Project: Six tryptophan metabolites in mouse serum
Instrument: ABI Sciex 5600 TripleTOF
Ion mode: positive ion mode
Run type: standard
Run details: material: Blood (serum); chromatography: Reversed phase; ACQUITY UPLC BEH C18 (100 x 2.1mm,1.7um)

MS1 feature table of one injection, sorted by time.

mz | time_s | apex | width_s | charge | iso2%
69.0442 | 666 | 9.9e1 | 111 | - | -
72.0804 | 666 | 9.6e1 | 18 | - | -
441.2098 | 666 | 9.5e1 | 18 | - | -
193.1225 | 666 | 9.4e1 | 16 | - | -
61.0074 | 666 | 7.9e1 | 26 | - | -
195.1215 | 666 | 7.9e1 | 36 | - | -
226.9506 | 666 | 6.8e1 | 34 | - | -
207.1355 | 666 | 6.5e1 | 16 | - | -
88.0750 | 666 | 6.4e1 | 34 | - | -
262.8569 | 666 | 5.7e1 | 21 | - | -
121.1011 | 666 | 3.7e1 | 28 | - | -
250.1788 | 668 | 1.2e2 | 31 | - | -
273.1655 | 668 | 7.2e1 | 21 | - | -
197.0782 | 668 | 5.4e1 | 21 | - | -
373.2206 | 671 | 3.0e2 | 13 | - | -
241.1057 | 671 | 9.1e1 | 28 | - | -
209.1177 | 673 | 6.9e1 | 13 | - | -
251.1246 | 673 | 6.7e1 | 109 | - | -
186.1172 | 673 | 5.9e1 | 23 | - | -
101.9633 | 673 | 5.2e1 | 34 | - | -
183.1011 | 673 | 4.3e1 | 21 | - | -
245.0784 | 676 | 2.0e2 | 31 | - | -
761.5818 | 676 | 6.7e1 | 18 | - | -
197.1177 | 676 | 5.2e1 | 28 | - | -
271.0935 | 679 | 4.7e2 | 13 | - | -
294.1716 | 679 | 2.3e2 | 10 | - | -
447.2916 | 679 | 2.1e2 | 16 | - | -
277.1407 | 679 | 1.4e2 | 41 | - | -
448.2936 | 679 | 1.2e2 | 23 | - | -
249.1124 | 679 | 1.2e2 | 18 | - | -
235.1693 | 679 | 1.0e2 | 23 | - | -
183.0721 | 679 | 9.4e1 | 16 | - | -
94.9655 | 679 | 7.3e1 | 23 | - | -
263.1629 | 679 | 5.7e1 | 13 | - | -
503.2905 | 681 | 9.3e1 | 21 | - | -
192.1385 | 681 | 8.9e1 | 16 | - | -
215.0887 | 684 | 1.0e2 | 98 | - | -
290.8609 | 684 | 1.0e2 | 31 | - | -
241.8851 | 684 | 7.7e1 | 57 | - | -
387.2315 | 684 | 7.6e1 | 23 | - | -
445.1212 | 684 | 7.4e1 | 26 | - | -
335.1252 | 686 | 5.5e2 | 298 | - | -
251.1637 | 686 | 2.3e2 | 13 | - | -
358.2003 | 686 | 2.3e2 | 16 | - | -
761.5928 | 686 | 2.1e2 | 23 | - | -
167.0685 | 686 | 2.0e2 | 8 | - | -
293.8555 | 686 | 2.0e2 | 10 | - | -
832.5900 | 686 | 1.6e2 | 23 | - | -
782.5656 | 686 | 1.5e2 | 8 | - | -
209.0821 | 686 | 1.4e2 | 18 | - | -
332.0918 | 686 | 1.4e2 | 10 | - | -
327.0739 | 686 | 1.4e2 | 16 | - | -
437.2314 | 686 | 1.4e2 | 21 | - | -
125.0926 | 686 | 1.1e2 | 18 | - | -
273.1106 | 686 | 1.1e2 | 41 | - | -
55.0052 | 686 | 9.6e1 | 18 | - | -
157.0836 | 686 | 9.5e1 | 57 | - | -
280.0939 | 686 | 9.1e1 | 16 | - | -
83.9395 | 686 | 8.8e1 | 65 | - | -
98.9981 | 686 | 8.1e1 | 23 | - | -
67.0211 | 686 | 6.7e1 | 93 | - | -
281.0512 | 689 | 2.6e2 | 16 | - | -
214.1141 | 689 | 2.4e2 | 16 | - | -
384.3116 | 689 | 2.2e2 | 16 | - | -
209.1148 | 689 | 2.1e2 | 13 | - | -
568.3364 | 689 | 1.3e2 | 18 | - | -
525.2824 | 689 | 1.2e2 | 31 | - | -
56.1554 | 689 | 1.2e2 | 34 | - | -
265.1415 | 689 | 1.2e2 | 16 | - | -
136.0611 | 689 | 1.1e2 | 10 | - | -
171.1372 | 689 | 8.3e1 | 62 | - | -
141.0698 | 689 | 7.2e1 | 28 | - | -
211.0956 | 692 | 6.8e1 | 34 | - | -
154.9655 | 692 | 5.3e1 | 41 | - | -
61.0070 | 692 | 4.0e1 | 23 | - | -
162.0757 | 694 | 3.5e2 | 166 | - | -
257.1389 | 694 | 1.5e2 | 21 | - | -
225.1121 | 694 | 1.3e2 | 13 | - | -
249.1476 | 694 | 9.3e1 | 34 | - | -
96.9604 | 697 | 4.7e2 | 466 | - | -
293.1350 | 697 | 2.4e2 | 10 | - | -
371.0979 | 697 | 2.3e2 | 21 | - | -
82.9963 | 697 | 1.6e2 | 18 | - | -
207.1363 | 697 | 1.6e2 | 18 | - | -
53.8440 | 697 | 1.4e2 | 67 | - | -
305.1584 | 697 | 1.4e2 | 36 | - | -
321.1686 | 697 | 1.3e2 | 28 | - | -
119.0862 | 697 | 1.1e2 | 67 | - | -
657.2383 | 697 | 1.1e2 | 16 | - | -
275.1276 | 697 | 1.0e2 | 21 | - | -
205.0853 | 697 | 8.1e1 | 98 | - | -
115.9398 | 697 | 4.4e1 | 39 | - | -
341.1567 | 699 | 3.9e2 | 16 | - | -
527.2935 | 699 | 3.7e2 | 10 | - | -
301.1399 | 699 | 1.8e2 | 23 | - | -
191.1060 | 699 | 1.6e2 | 21 | - | -
542.3183 | 699 | 1.5e2 | 39 | - | -
239.1644 | 699 | 1.5e2 | 18 | - | -
356.2795 | 699 | 1.4e2 | 16 | - | -
186.9798 | 699 | 1.3e2 | 21 | - | -
167.9145 | 699 | 1.1e2 | 16 | - | -
291.1571 | 699 | 1.1e2 | 49 | - | -
240.1941 | 699 | 1.1e2 | 23 | - | -
249.1098 | 699 | 8.7e1 | 28 | - | -
183.1376 | 699 | 8.5e1 | 18 | - | -
81.9369 | 699 | 7.9e1 | 18 | - | -
193.1219 | 699 | 7.7e1 | 34 | - | -
97.9529 | 699 | 7.0e1 | 28 | - | -
225.9128 | 699 | 6.5e1 | 28 | - | -
125.9850 | 699 | 4.0e1 | 28 | - | -
425.1693 | 702 | 2.0e2 | 49 | - | -
215.1247 | 702 | 1.9e2 | 18 | - | -
251.1267 | 702 | 1.6e2 | 28 | - | -
229.1408 | 702 | 9.9e1 | 67 | - | -
273.1653 | 702 | 9.5e1 | 18 | - | -
114.0899 | 702 | 9.2e1 | 26 | - | -
331.8820 | 702 | 7.5e1 | 18 | - | -
80.0492 | 702 | 7.3e1 | 104 | - | -
121.0642 | 702 | 5.0e1 | 28 | - | -
383.1826 | 705 | 4.3e2 | 16 | - | -
268.1879 | 705 | 2.4e2 | 13 | - | -
273.2536 | 705 | 1.8e2 | 10 | - | -
175.1475 | 705 | 1.1e2 | 31 | - | -
223.1318 | 705 | 1.0e2 | 34 | - | -
211.1696 | 707 | 2.7e2 | 13 | - | -
266.1510 | 707 | 1.8e2 | 10 | - | -
179.1061 | 707 | 1.1e2 | 47 | - | -
158.1535 | 710 | 6.8e2 | 10 | - | -
393.2096 | 710 | 9.7e1 | 28 | - | -
311.1858 | 710 | 8.0e1 | 16 | - | -
181.0827 | 712 | 8.1e1 | 13 | - | -
274.0917 | 712 | 5.4e1 | 10 | - | -
252.1595 | 712 | 5.1e1 | 21 | - | -
279.0930 | 715 | 1.9e2 | 80 | - | -
167.9179 | 715 | 5.7e1 | 13 | - | -
84.4968 | 715 | 5.2e1 | 18 | - | -
67.0223 | 715 | 4.2e1 | 16 | - | -
427.2092 | 718 | 4.0e2 | 36 | - | -
876.5651 | 718 | 2.3e2 | 13 | - | -
225.1484 | 718 | 1.9e2 | 13 | - | -
355.1081 | 718 | 1.8e2 | 21 | - | -
309.1656 | 718 | 1.2e2 | 13 | - | -
358.1986 | 718 | 1.1e2 | 21 | - | -
393.2980 | 718 | 1.1e2 | 16 | - | -
253.1412 | 718 | 1.1e2 | 21 | - | -
273.1700 | 718 | 8.8e1 | 16 | - | -
363.0730 | 718 | 6.7e1 | 18 | - | -
313.9043 | 718 | 5.9e1 | 18 | - | -
127.9602 | 718 | 4.4e1 | 16 | - | -
343.1685 | 720 | 7.5e1 | 21 | - | -
167.1434 | 720 | 5.6e1 | 21 | - | -
227.1643 | 723 | 2.6e2 | 8 | - | -
277.1416 | 723 | 1.5e2 | 36 | - | -
523.3525 | 723 | 7.2e1 | 16 | - | -
471.2343 | 725 | 2.8e2 | 23 | - | -
478.2953 | 725 | 2.1e2 | 28 | - | -
301.0759 | 725 | 1.2e2 | 26 | - | -
277.1780 | 725 | 1.0e2 | 16 | - | -
139.9868 | 725 | 7.5e1 | 31 | - | -
134.0798 | 725 | 5.5e1 | 23 | - | -
437.2363 | 728 | 1.6e2 | 47 | - | -
253.1801 | 728 | 1.0e2 | 39 | - | -
291.1935 | 728 | 9.9e1 | 18 | - | -
521.3406 | 730 | 3.2e2 | 26 | - | -
329.1576 | 730 | 2.5e2 | 31 | - | -
219.1362 | 730 | 9.6e1 | 26 | - | -
161.0954 | 733 | 2.4e2 | 16 | - | -
285.1315 | 733 | 2.1e2 | 23 | - | -
472.2380 | 733 | 1.9e2 | 16 | - | -
367.2095 | 733 | 1.7e2 | 31 | - | -
356.2759 | 733 | 1.4e2 | 18 | - | -
443.3355 | 733 | 1.1e2 | 21 | - | -
199.1690 | 733 | 8.3e1 | 31 | - | -
431.2626 | 736 | 2.9e2 | 13 | - | -
505.3364 | 736 | 2.3e2 | 21 | - | -
657.2263 | 736 | 2.2e2 | 8 | - | -
371.3167 | 736 | 1.9e2 | 16 | - | -
343.1856 | 736 | 1.5e2 | 21 | - | -
536.1621 | 736 | 1.4e2 | 36 | - | -
295.2243 | 736 | 1.3e2 | 36 | - | -
123.0798 | 736 | 1.1e2 | 62 | - | -
235.1313 | 736 | 1.0e2 | 26 | - | -
332.2067 | 738 | 1.0e3 | 10 | - | -
267.1594 | 738 | 3.0e2 | 18 | - | -
113.0589 | 738 | 2.8e2 | 16 | - | -
389.2490 | 738 | 2.5e2 | 44 | - | -
323.1842 | 738 | 2.2e2 | 23 | - | -
439.2579 | 738 | 1.8e2 | 23 | - | -
243.8840 | 738 | 1.4e2 | 36 | - | -
268.1910 | 738 | 1.4e2 | 18 | - | -
275.1607 | 738 | 1.3e2 | 16 | - | -
149.0227 | 741 | 6.9e2 | 13 | - | -
261.1286 | 741 | 2.1e2 | 36 | - | -
117.9585 | 741 | 1.0e2 | 39 | - | -
436.2542 | 743 | 7.4e2 | 8 | - | -
422.7653 | 743 | 3.0e2 | 21 | - | -
325.2003 | 743 | 1.8e2 | 28 | - | -
136.1118 | 743 | 1.7e2 | 70 | - | -
239.0881 | 743 | 1.6e2 | 47 | - | -
116.0700 | 743 | 1.3e2 | 184 | - | -
140.9953 | 743 | 1.3e2 | 23 | - | -
353.2301 | 743 | 1.2e2 | 41 | - | -
164.1438 | 743 | 8.5e1 | 18 | - | -
518.3181 | 746 | 1.8e2 | 13 | - | -
128.1065 | 746 | 1.5e2 | 60 | - | -
820.5865 | 749 | 3.6e2 | 23 | - | -
239.1628 | 749 | 2.7e2 | 13 | - | -
289.1399 | 749 | 1.8e2 | 10 | - | -
339.1676 | 754 | 4.4e2 | 23 | - | -
235.1661 | 754 | 2.9e2 | 21 | - | -
279.0913 | 754 | 2.7e2 | 16 | - | -
373.1822 | 754 | 1.6e2 | 28 | - | -
744.5528 | 756 | 4.3e2 | 16 | - | -
885.5381 | 756 | 4.2e2 | 10 | - | -
70.9907 | 756 | 1.6e2 | 41 | - | -
785.5777 | 759 | 4.7e2 | 21 | - | -
529.2611 | 759 | 4.0e2 | 21 | - | -
524.2727 | 759 | 3.1e2 | 18 | - | -
868.5325 | 759 | 3.0e2 | 21 | - | -
889.5228 | 759 | 2.9e2 | 16 | - | -
525.2804 | 759 | 2.1e2 | 47 | - | -
892.5398 | 762 | 4.4e2 | 34 | - | -
429.7677 | 762 | 3.5e2 | 23 | - | -
566.3185 | 762 | 2.8e2 | 34 | - | -
870.5474 | 762 | 2.6e2 | 23 | - | -
333.1668 | 764 | 6.3e2 | 10 | - | -
542.3218 | 764 | 5.8e2 | 21 | - | -
891.5356 | 764 | 4.3e2 | 10 | - | -
549.2787 | 764 | 4.2e2 | 16 | - | -
481.2708 | 764 | 3.1e2 | 36 | - | -
351.2533 | 764 | 2.8e2 | 44 | - | -
211.1314 | 764 | 2.4e2 | 16 | - | -
279.1573 | 764 | 2.3e2 | 39 | - | -
784.1025 | 767 | 5.4e2 | 21 | - | -
901.5688 | 767 | 4.7e2 | 16 | - | -
323.1813 | 767 | 4.4e2 | 21 | - | -
808.0614 | 767 | 3.7e2 | 13 | - | -
904.5202 | 767 | 3.5e2 | 10 | - | -
405.2913 | 767 | 3.2e2 | 31 | - | -
138.9789 | 767 | 1.8e2 | 52 | - | -
496.3383 | 769 | 9.2e2 | 49 | 1 | -
866.5373 | 769 | 8.7e2 | 44 | 1 | -
546.3512 | 769 | 8.7e2 | 16 | - | -
808.0091 | 769 | 4.0e2 | 13 | - | -
628.5301 | 769 | 3.9e2 | 13 | - | -
909.5281 | 769 | 3.7e2 | 26 | - | -
745.5546 | 769 | 3.7e2 | 23 | - | -
373.2191 | 769 | 2.9e2 | 44 | - | -
115.9632 | 769 | 2.4e2 | 44 | - | -
123.0983 | 769 | 2.1e2 | 31 | - | -
125.9632 | 769 | 1.9e2 | 49 | - | -
350.2552 | 772 | 8.0e2 | 21 | - | -
859.6062 | 772 | 5.2e2 | 18 | - | -
830.0674 | 772 | 4.8e2 | 18 | - | -
750.5429 | 772 | 2.7e2 | 18 | - | -
903.5214 | 774 | 6.3e2 | 34 | - | -
850.5599 | 774 | 6.1e2 | 26 | - | -
545.3411 | 774 | 5.9e2 | 34 | - | -
500.2751 | 774 | 5.4e2 | 16 | - | -
400.2702 | 774 | 5.1e2 | 16 | - | -
816.5694 | 774 | 5.1e2 | 21 | - | -
150.1274 | 774 | 3.1e2 | 13 | - | -
186.2208 | 774 | 3.0e2 | 36 | - | -
822.6139 | 777 | 6.2e2 | 21 | - | -
849.5549 | 777 | 5.7e2 | 26 | - | -
913.5260 | 777 | 4.5e2 | 26 | - | -
184.9845 | 777 | 3.4e2 | 34 | - | -
60.0439 | 777 | 3.3e2 | 85 | - | -
795.5666 | 780 | 8.3e2 | 34 | - | -
817.8332 | 780 | 6.6e2 | 18 | - | -
839.0672 | 780 | 6.1e2 | 23 | - | -
623.2889 | 780 | 5.5e2 | 41 | - | -
771.6099 | 780 | 4.6e2 | 28 | - | -
894.5669 | 780 | 4.6e2 | 23 | - | -
824.6210 | 780 | 4.2e2 | 18 | - | -
333.2074 | 780 | 3.4e2 | 21 | - | -
479.2970 | 782 | 9.8e2 | 8 | - | -
932.5088 | 782 | 6.7e2 | 21 | - | -
841.5637 | 782 | 6.2e2 | 18 | - | -
757.5490 | 782 | 5.9e2 | 23 | - | -
90.5064 | 782 | 3.1e2 | 52 | - | -
796.5722 | 785 | 8.9e2 | 21 | - | -
429.2694 | 785 | 8.2e2 | 28 | - | -
808.6385 | 785 | 4.5e2 | 28 | - | -
908.5067 | 787 | 9.9e2 | 44 | - | -
861.0503 | 787 | 9.3e2 | 21 | - | -
872.5547 | 787 | 7.8e2 | 28 | - | -
823.0641 | 787 | 7.2e2 | 28 | - | -
892.8729 | 787 | 4.9e2 | 36 | - | -
472.2304 | 787 | 4.3e2 | 34 | - | -
436.7754 | 790 | 1.1e3 | 13 | - | -
785.0901 | 790 | 1.0e3 | 31 | - | -
391.2839 | 790 | 9.8e2 | 18 | - | -
569.3442 | 790 | 8.1e2 | 21 | - | -
443.3353 | 790 | 7.4e2 | 23 | - | -
373.2254 | 790 | 3.5e2 | 13 | - | -
816.5754 | 793 | 1.1e3 | 18 | - | -
956.5119 | 793 | 9.2e2 | 26 | - | -
801.5494 | 793 | 6.9e2 | 26 | - | -
861.5668 | 793 | 4.2e2 | 21 | - | -
889.5304 | 795 | 9.6e2 | 21 | - | -
469.1860 | 795 | 8.0e2 | 28 | - | -
408.7515 | 795 | 4.3e2 | 18 | - | -
822.5871 | 798 | 9.5e2 | 34 | - | -
759.5688 | 798 | 9.1e2 | 36 | - | -
882.5449 | 798 | 6.9e2 | 13 | - | -
128.1074 | 798 | 3.2e2 | 28 | - | -
126.9612 | 800 | 1.1e3 | 54 | - | -
754.5693 | 800 | 1.0e3 | 28 | - | -
504.3403 | 800 | 7.2e2 | 44 | - | -
397.3305 | 800 | 6.8e2 | 34 | - | -
217.1049 | 800 | 4.7e2 | 44 | - | -
184.9858 | 803 | 9.0e2 | 34 | - | -
894.5457 | 803 | 7.7e2 | 10 | - | -
84.9940 | 803 | 5.8e2 | 78 | - | -
78.9985 | 803 | 3.6e2 | 34 | - | -
755.5764 | 806 | 9.2e2 | 23 | - | -
384.8284 | 806 | 8.0e2 | 31 | - | -
801.6145 | 806 | 7.4e2 | 34 | - | -
861.0452 | 808 | 7.0e2 | 18 | - | -
99.9687 | 808 | 5.0e2 | 44 | - | -
848.0636 | 811 | 7.8e2 | 21 | - | -
108.0802 | 811 | 4.4e2 | 65 | - | -
546.3474 | 813 | 7.8e2 | 13 | - | -
892.8787 | 813 | 4.6e2 | 21 | - | -
436.7759 | 816 | 1.0e3 | 13 | - | -
138.9779 | 816 | 7.3e2 | 13 | - | -
391.2838 | 816 | 6.4e2 | 18 | - | -
101.9640 | 816 | 4.4e2 | 13 | - | -
363.1601 | 819 | 9.3e2 | 28 | - | -
603.5294 | 821 | 8.0e2 | 21 | - | -
124.0859 | 821 | 7.9e2 | 23 | - | -
128.9605 | 821 | 3.7e2 | 18 | - | -
118.0843 | 821 | 2.7e2 | 23 | - | -
387.8441 | 824 | 4.2e2 | 34 | - | -
771.5720 | 826 | 1.0e3 | 28 | - | -
846.6083 | 826 | 9.0e2 | 13 | - | -
756.5485 | 829 | 1.0e3 | 34 | - | -
90.5060 | 829 | 5.4e2 | 16 | - | -
390.0090 | 829 | 2.5e2 | 23 | - | -
877.5796 | 831 | 8.7e2 | 23 | - | -
69.9930 | 831 | 6.9e2 | 34 | - | -
60.0442 | 831 | 5.9e2 | 23 | - | -
217.1052 | 831 | 5.2e2 | 28 | - | -
841.0629 | 834 | 7.9e2 | 39 | - | -
829.0593 | 834 | 7.0e2 | 23 | - | -
97.9995 | 834 | 4.5e2 | 34 | - | -
115.9631 | 834 | 4.2e2 | 28 | - | -
98.9606 | 837 | 7.3e2 | 34 | - | -
143.9585 | 839 | 9.4e2 | 65 | - | -
791.5952 | 839 | 6.8e2 | 23 | - | -
757.5477 | 839 | 6.7e2 | 21 | - | -
744.5406 | 842 | 8.6e2 | 16 | - | -
820.8863 | 842 | 6.9e2 | 21 | - | -
184.9844 | 844 | 6.0e2 | 60 | - | -
145.9519 | 844 | 2.1e2 | 13 | - | -
816.8182 | 847 | 1.1e3 | 23 | - | -
800.5504 | 847 | 7.1e2 | 21 | - | -
100.9576 | 847 | 5.7e2 | 18 | - | -
85.9399 | 850 | 6.7e2 | 18 | - | -
387.5670 | 850 | 5.4e2 | 18 | - | -
87.9371 | 852 | 3.7e2 | 18 | - | -
182.9601 | 855 | 9.0e2 | 49 | - | -
843.9841 | 857 | 7.2e2 | 16 | - | -
84.9950 | 860 | 9.5e2 | 31 | - | -
850.0550 | 863 | 9.5e2 | 13 | - | -
803.0469 | 863 | 9.2e2 | 16 | - | -
108.0799 | 863 | 4.2e2 | 34 | - | -
392.2894 | 865 | 9.3e2 | 21 | - | -
508.3599 | 865 | 9.3e2 | 18 | - | -
341.1722 | 865 | 7.8e2 | 18 | - | -
115.9627 | 865 | 5.1e2 | 8 | - | -
195.1018 | 865 | 4.5e2 | 16 | - | -
421.2696 | 868 | 1.1e3 | 28 | - | -
383.9752 | 868 | 8.7e2 | 18 | - | -
145.9544 | 868 | 7.6e2 | 31 | - | -
399.7705 | 873 | 1.1e3 | 23 | - | -
904.5152 | 873 | 9.7e2 | 18 | - | -
338.1674 | 875 | 9.2e2 | 23 | - | -
90.5069 | 875 | 4.7e2 | 44 | - | -
98.0007 | 878 | 4.6e2 | 13 | - | -
388.6685 | 878 | 3.9e2 | 31 | - | -
789.5421 | 881 | 6.6e2 | 34 | - | -
443.3318 | 881 | 5.6e2 | 26 | - | -
100.9560 | 881 | 5.4e2 | 28 | - | -
123.0799 | 881 | 1.5e2 | 21 | - | -
69.9933 | 886 | 6.0e2 | 73 | - | -
387.9118 | 886 | 5.2e2 | 13 | - | -
387.5694 | 886 | 4.5e2 | 31 | - | -
124.0862 | 888 | 8.9e2 | 23 | - | -
445.7632 | 894 | 8.2e2 | 28 | - | -
91.5043 | 896 | 2.3e2 | 39 | - | -
388.1900 | 899 | 6.3e2 | 10 | - | -
390.4248 | 899 | 2.5e2 | 10 | - | -
226.1805 | 901 | 8.6e2 | 44 | - | -
830.0694 | 901 | 8.3e2 | 28 | - | -
387.8483 | 901 | 4.2e2 | 10 | - | -
390.0125 | 904 | 4.2e2 | 10 | - | -
387.5786 | 904 | 4.2e2 | 10 | - | -
388.9469 | 904 | 2.8e2 | 10 | - | -
